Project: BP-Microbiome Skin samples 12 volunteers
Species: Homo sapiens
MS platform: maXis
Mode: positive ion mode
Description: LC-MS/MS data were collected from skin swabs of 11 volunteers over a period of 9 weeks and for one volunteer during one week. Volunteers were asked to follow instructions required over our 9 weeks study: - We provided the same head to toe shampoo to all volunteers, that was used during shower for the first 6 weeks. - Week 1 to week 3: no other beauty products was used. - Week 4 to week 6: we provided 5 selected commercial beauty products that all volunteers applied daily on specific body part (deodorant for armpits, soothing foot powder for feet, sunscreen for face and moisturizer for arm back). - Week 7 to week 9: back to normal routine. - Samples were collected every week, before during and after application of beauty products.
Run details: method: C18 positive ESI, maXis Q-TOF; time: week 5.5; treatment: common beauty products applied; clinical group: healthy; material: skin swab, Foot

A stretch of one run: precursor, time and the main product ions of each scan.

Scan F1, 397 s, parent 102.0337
big peaks [30-100%]: 88.023

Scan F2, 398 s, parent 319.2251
big peaks [30-100%]: 107.066, 151.098, 211.989, 257.175, 261.076, 265.249, 283.245, 283.268, 284.266, 302.882, 319.220 | small peaks [0-5%]: 305.367

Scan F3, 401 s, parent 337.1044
big peaks [30-100%]: 115.085, 120.088, 169.121, 200.032, 213.079, 222.071, 222.116, 249.154, 275.945, 285.165, 319.275 | mid-size peaks [5-30%]: 162.997, 170.975, 201.164

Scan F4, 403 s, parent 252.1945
big peaks [30-100%]: 125.033, 179.101, 234.917, 235.143 | mid-size peaks [5-30%]: 249.126

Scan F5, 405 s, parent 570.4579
big peaks [30-100%]: 553.433, 570.456 | mid-size peaks [5-30%]: 117.090, 123.078, 124.080, 133.088, 150.137, 177.114, 182.093, 295.684, 311.292, 371.217, 432.252, 477.181, 554.375, 554.469, 555.363, 566.668

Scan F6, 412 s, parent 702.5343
big peaks [30-100%]: 133.087, 177.111, 183.206, 190.121, 199.125, 277.066, 285.847, 312.330, 315.274, 339.877, 371.160, 428.207, 435.291, 437.294, 469.057, 493.331, 524.341, 702.535

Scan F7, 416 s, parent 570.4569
big peaks [30-100%]: 89.061, 133.086, 553.423, 570.454 | mid-size peaks [5-30%]: 147.081, 169.039, 183.211, 189.171, 211.052, 224.147, 299.257, 371.218, 396.931, 404.032, 521.110, 528.501, 554.446, 568.378

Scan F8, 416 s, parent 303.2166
big peaks [30-100%]: 89.024, 90.028, 107.067, 111.119, 113.062, 144.912, 145.087, 159.137, 186.832, 193.162, 219.040, 284.263 | mid-size peaks [5-30%]: 265.240, 285.283, 287.186, 301.158

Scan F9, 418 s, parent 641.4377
big peaks [30-100%]: 90.981, 102.066, 123.118, 147.122, 190.927, 223.146, 225.133, 231.208, 257.157, 296.194, 312.302, 365.130, 453.349, 469.311, 595.462, 606.407, 623.430, 641.439

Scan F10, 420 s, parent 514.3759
big peaks [30-100%]: 83.086, 89.060, 124.079, 133.085, 134.090, 176.113, 177.115, 221.136, 232.125, 257.185, 295.702, 417.236, 417.757, 424.771, 467.426, 505.862, 506.365, 514.372

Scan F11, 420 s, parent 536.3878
big peaks [30-100%]: 97.070, 97.101, 125.091, 133.086, 140.064, 166.098, 175.101, 215.179, 295.691, 342.771, 354.215, 399.240, 406.257, 415.926, 527.877, 528.364, 530.349, 533.361

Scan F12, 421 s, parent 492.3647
big peaks [30-100%]: 111.121, 121.066, 124.084, 133.088, 158.964, 168.043, 188.107, 254.139, 265.172, 299.738, 321.250, 343.909, 392.754, 395.218, 452.035, 460.358, 484.850, 486.321

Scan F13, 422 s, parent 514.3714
big peaks [30-100%]: 89.061, 109.098, 125.136, 177.112, 178.113, 179.184, 184.079, 217.099, 220.112, 268.191, 363.218, 372.863, 406.261, 418.261, 436.200, 449.360, 477.351, 508.337

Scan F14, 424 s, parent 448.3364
big peaks [30-100%]: 104.076, 133.086, 161.132, 163.050, 177.104, 188.109, 243.157, 244.150, 308.241, 340.207, 348.707, 351.199, 369.303, 377.209, 413.389, 428.281, 439.829, 441.222

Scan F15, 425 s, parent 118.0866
big peaks [30-100%]: 114.960, 118.088 | mid-size peaks [5-30%]: 101.354

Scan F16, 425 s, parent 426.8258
big peaks [30-100%]: 102.068, 133.085, 144.080, 153.099, 162.165, 173.090, 177.117, 188.106, 217.105, 221.131, 230.152, 292.915, 307.173, 318.193, 324.326, 335.719, 417.807, 418.305

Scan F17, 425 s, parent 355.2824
big peaks [30-100%]: 236.972, 305.159, 355.279 | mid-size peaks [5-30%]: 129.078, 165.164, 254.933, 273.169, 330.690, 331.225, 331.319, 333.316, 334.311, 340.273, 340.365

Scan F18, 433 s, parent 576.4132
big peaks [30-100%]: 397.344, 496.420, 576.414 | mid-size peaks [5-30%]: 118.108, 140.071, 177.114, 189.168, 203.182, 249.217, 264.163, 299.233, 309.232, 365.236, 398.355, 538.294, 555.799, 573.351, 574.409

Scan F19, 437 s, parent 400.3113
big peaks [30-100%]: 400.312 | mid-size peaks [5-30%]: 114.087, 125.033, 166.128, 232.177, 270.200, 277.149, 306.940, 310.934, 311.293, 332.898, 349.339, 349.926, 380.339, 380.386, 383.217, 383.350, 397.316

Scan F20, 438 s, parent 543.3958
big peaks [30-100%]: 89.063, 102.068, 133.087, 166.087, 199.128, 217.137, 241.260, 317.708, 327.771, 436.767, 439.766, 446.843, 509.390, 526.386, 534.887, 535.388, 535.870, 543.397

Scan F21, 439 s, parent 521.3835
big peaks [30-100%]: 89.060, 98.107, 133.087, 177.116, 178.116, 265.139, 265.162, 285.274, 327.761, 372.282, 414.765, 415.275, 417.249, 490.871, 504.353, 512.861, 513.363, 514.370

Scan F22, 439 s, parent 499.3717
big peaks [30-100%]: 80.054, 89.061, 95.082, 124.084, 141.167, 201.156, 221.138, 250.993, 254.137, 265.154, 273.221, 326.876, 329.309, 353.236, 385.236, 490.854, 491.361, 499.371

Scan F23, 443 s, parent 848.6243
big peaks [30-100%]: 133.086, 848.633 | mid-size peaks [5-30%]: 90.062, 112.929, 113.062, 117.092, 125.131, 155.187, 175.115, 177.108, 327.196, 330.097, 371.773, 411.358, 599.402, 698.250, 721.416, 779.674

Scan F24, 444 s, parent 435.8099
big peaks [30-100%]: 135.118, 166.088, 173.155, 177.115, 188.114, 210.127, 221.135, 232.125, 262.160, 276.155, 318.196, 329.181, 329.688, 330.252, 417.330, 424.816, 425.310, 427.296

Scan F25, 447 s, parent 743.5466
big peaks [30-100%]: 133.085, 136.054, 217.096, 221.142, 227.210, 241.075, 250.206, 285.289, 286.277, 301.720, 311.298, 312.291, 373.202, 472.870, 506.241, 599.124, 631.405, 743.553

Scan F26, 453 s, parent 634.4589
big peaks [30-100%]: 133.086, 157.082, 162.910, 189.113, 233.119, 254.149, 273.146, 311.288, 333.192, 337.104, 413.122, 413.922, 425.361, 457.325, 471.169, 551.346, 629.942, 634.465

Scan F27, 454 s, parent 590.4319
big peaks [30-100%]: 85.103, 107.965, 108.992, 133.104, 146.094, 177.106, 178.116, 229.124, 337.250, 412.364, 457.172, 458.789, 472.296, 512.753, 551.248, 557.337, 585.905, 590.428

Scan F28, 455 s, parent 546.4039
big peaks [30-100%]: 89.063, 166.090, 196.087, 283.262, 411.225, 467.405, 503.316, 541.893, 544.010, 546.401 | mid-size peaks [5-30%]: 179.139, 313.238, 313.262, 449.406, 463.793, 464.046, 543.472, 543.899

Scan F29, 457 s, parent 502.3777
big peaks [30-100%]: 109.104, 502.382 | mid-size peaks [5-30%]: 133.100, 151.113, 170.152, 173.134, 199.103, 258.817, 265.201, 284.280, 385.205, 433.290, 454.333, 467.375, 469.335, 485.411, 499.395, 500.208

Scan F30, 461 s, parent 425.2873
big peaks [30-100%]: 97.103, 111.080, 167.109, 380.684, 395.776, 425.287 | mid-size peaks [5-30%]: 101.068, 151.035, 173.118, 216.921, 264.192, 265.975, 276.127, 277.136, 327.214, 378.805, 387.256, 410.379

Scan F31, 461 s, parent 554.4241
big peaks [30-100%]: 89.060, 102.070, 133.084, 134.090, 175.989, 176.076, 207.146, 239.119, 271.263, 272.276, 353.191, 368.728, 416.860, 425.324, 443.258, 509.359, 537.994, 554.423

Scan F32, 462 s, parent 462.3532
big peaks [30-100%]: 89.060, 113.136, 127.147, 133.084, 177.113, 188.105, 200.865, 210.116, 243.116, 243.149, 299.297, 329.191, 340.707, 351.205, 453.839, 454.287, 454.335, 456.315

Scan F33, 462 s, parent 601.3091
big peaks [30-100%]: 315.099, 601.308 | mid-size peaks [5-30%]: 133.084, 134.090, 135.105, 165.082, 179.069, 201.167, 215.048, 259.030, 311.293, 471.175, 527.235, 545.255, 582.446, 584.497, 598.452, 598.492

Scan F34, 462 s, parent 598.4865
big peaks [30-100%]: 85.103, 95.051, 133.084, 157.092, 188.999, 189.105, 236.000, 254.145, 262.996, 277.169, 281.188, 311.290, 315.097, 386.283, 417.875, 579.328, 580.339, 598.495

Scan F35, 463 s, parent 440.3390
big peaks [30-100%]: 85.099, 89.060, 99.044, 102.992, 127.161, 159.067, 219.105, 293.225, 315.232, 329.186, 335.759, 385.305, 423.817, 431.828, 432.323, 432.815, 434.808, 437.234

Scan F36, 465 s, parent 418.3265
big peaks [30-100%]: 127.143, 177.115, 183.112, 211.243, 276.160, 296.186, 307.172, 307.668, 320.780, 348.266, 366.784, 401.296, 410.810 | mid-size peaks [5-30%]: 139.019, 166.087, 188.109, 221.134, 296.224

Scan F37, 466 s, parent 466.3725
big peaks [30-100%]: 133.087, 134.088, 134.996, 136.853, 165.967, 173.009, 239.146, 290.789, 301.848, 341.337, 381.336, 421.352, 422.361, 449.383, 450.338 | mid-size peaks [5-30%]: 387.768, 451.385, 451.414

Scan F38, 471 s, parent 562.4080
big peaks [30-100%]: 559.412, 560.422, 562.408 | mid-size peaks [5-30%]: 137.129, 227.143, 247.166, 252.125, 253.114, 263.136, 263.159, 313.269, 372.905, 396.223, 426.332, 427.151, 467.346, 485.362, 559.344

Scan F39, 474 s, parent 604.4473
big peaks [30-100%]: 399.332, 601.458, 604.444 | mid-size peaks [5-30%]: 83.088, 95.051, 120.086, 175.144, 195.143, 273.221, 308.034, 311.232, 420.284, 475.338, 561.023, 592.915, 599.154, 601.931, 602.682

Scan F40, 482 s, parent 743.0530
big peaks [30-100%]: 99.080, 115.110, 117.088, 173.151, 175.133, 272.203, 333.192 | mid-size peaks [5-30%]: 102.066, 185.137, 232.210, 233.174, 289.255, 310.215, 393.315, 523.399, 680.742, 734.487, 737.453

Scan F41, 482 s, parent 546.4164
big peaks [30-100%]: 153.128, 181.949, 187.142, 207.108, 209.119, 233.101, 283.158, 284.695, 296.060, 313.267, 409.340, 416.247, 469.362, 509.384, 512.392, 531.122, 543.912, 544.770

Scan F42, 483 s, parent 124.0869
big peaks [30-100%]: 106.966, 124.088

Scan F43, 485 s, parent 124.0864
big peaks [30-100%]: 123.091, 124.086, 124.105

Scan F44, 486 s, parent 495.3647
big peaks [30-100%]: 495.367 | mid-size peaks [5-30%]: 123.078, 167.127, 169.054, 185.135, 185.893, 193.123, 218.149, 308.104, 314.978, 341.271, 342.738, 345.803, 362.934, 379.227, 461.322, 477.399, 493.384

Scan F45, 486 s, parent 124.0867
big peaks [30-100%]: 124.085 | mid-size peaks [5-30%]: 83.063

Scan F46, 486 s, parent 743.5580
big peaks [30-100%]: 89.067, 117.090, 157.129, 173.153, 205.162, 214.154, 221.151, 231.208, 269.723, 270.717, 272.213, 295.158, 297.235, 402.874, 472.875, 548.372, 579.398, 740.815

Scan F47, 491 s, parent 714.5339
big peaks [30-100%]: 181.092, 714.541 | mid-size peaks [5-30%]: 80.056, 113.075, 117.088, 121.104, 134.106, 141.167, 178.103, 205.111, 269.175, 346.850, 353.292, 449.326, 481.364, 575.391, 612.414, 657.516

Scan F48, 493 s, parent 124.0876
big peaks [30-100%]: 124.087 | mid-size peaks [5-30%]: 114.019

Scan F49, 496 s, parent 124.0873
big peaks [30-100%]: 123.095, 124.086 | mid-size peaks [5-30%]: 123.028, 124.033

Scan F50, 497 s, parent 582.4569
big peaks [30-100%]: 582.458 | mid-size peaks [5-30%]: 126.135, 140.067, 156.189, 157.097, 214.169, 227.194, 239.146, 327.195, 373.812, 378.821, 383.383, 449.373, 511.102, 524.337, 537.437, 565.486, 566.953

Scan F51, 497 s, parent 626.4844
big peaks [30-100%]: 91.048, 109.100, 113.064, 165.092, 223.160, 225.041, 227.125, 253.864, 308.308, 310.216, 337.105, 355.193, 360.326, 363.203, 471.346, 580.428, 623.461, 626.488

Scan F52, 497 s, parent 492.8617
big peaks [30-100%]: 80.949, 115.111, 117.095, 163.177, 171.110, 173.155, 175.125, 214.155, 243.178, 285.276, 341.205, 366.198, 369.298, 389.352, 439.357, 482.896, 491.335 | mid-size peaks [5-30%]: 476.440

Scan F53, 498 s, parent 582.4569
big peaks [30-100%]: 89.063, 106.049, 133.084, 145.101, 196.124, 205.108, 227.050, 283.178, 340.786, 365.236, 390.242, 399.335, 408.211, 412.851, 458.695, 499.297, 579.422, 582.457

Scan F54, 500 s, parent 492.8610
big peaks [30-100%]: 115.108, 117.090, 121.104, 135.100, 148.018, 173.090, 174.143, 175.130, 185.136, 206.140, 214.155, 223.107, 272.189, 314.202, 424.820, 449.378, 484.346, 490.358

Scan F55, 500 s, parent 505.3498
big peaks [30-100%]: 489.801, 505.349 | mid-size peaks [5-30%]: 184.883, 210.129, 215.789, 233.156, 275.147, 278.252, 333.138, 351.419, 378.708, 420.798, 429.339, 453.799, 461.343, 469.380, 491.205, 503.372

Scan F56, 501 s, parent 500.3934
big peaks [30-100%]: 95.049, 103.055, 105.068, 129.058, 131.002, 175.112, 181.121, 183.120, 209.115, 227.137, 242.847, 298.745, 313.279, 439.374, 465.355, 466.362, 483.362, 495.117

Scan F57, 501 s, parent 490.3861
big peaks [30-100%]: 115.114, 117.090, 155.107, 173.153, 175.138, 194.989, 231.197, 239.153, 327.286, 424.328, 426.797, 453.368, 482.359 | mid-size peaks [5-30%]: 149.135, 301.217, 419.335, 445.806, 449.368

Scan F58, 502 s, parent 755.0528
big peaks [30-100%]: 100.052, 115.110, 117.093, 133.090, 173.155, 214.153, 270.707, 278.720, 336.762, 359.247, 751.567, 752.080, 752.189, 752.575 | mid-size peaks [5-30%]: 205.114, 221.921, 235.191, 270.223

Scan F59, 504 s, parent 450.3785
big peaks [30-100%]: 107.965, 133.084, 195.126, 317.375, 330.296, 388.219, 405.359, 429.896, 433.356, 448.311, 448.383, 450.379 | mid-size peaks [5-30%]: 205.108, 219.213, 308.908, 406.362, 408.376, 408.476

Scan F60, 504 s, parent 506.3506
big peaks [30-100%]: 139.113, 236.947, 252.883, 284.857, 294.281, 377.793, 408.782, 411.342, 414.784, 465.246, 468.971, 487.240, 491.364, 503.374, 503.419, 504.361, 506.346 | mid-size peaks [5-30%]: 485.201
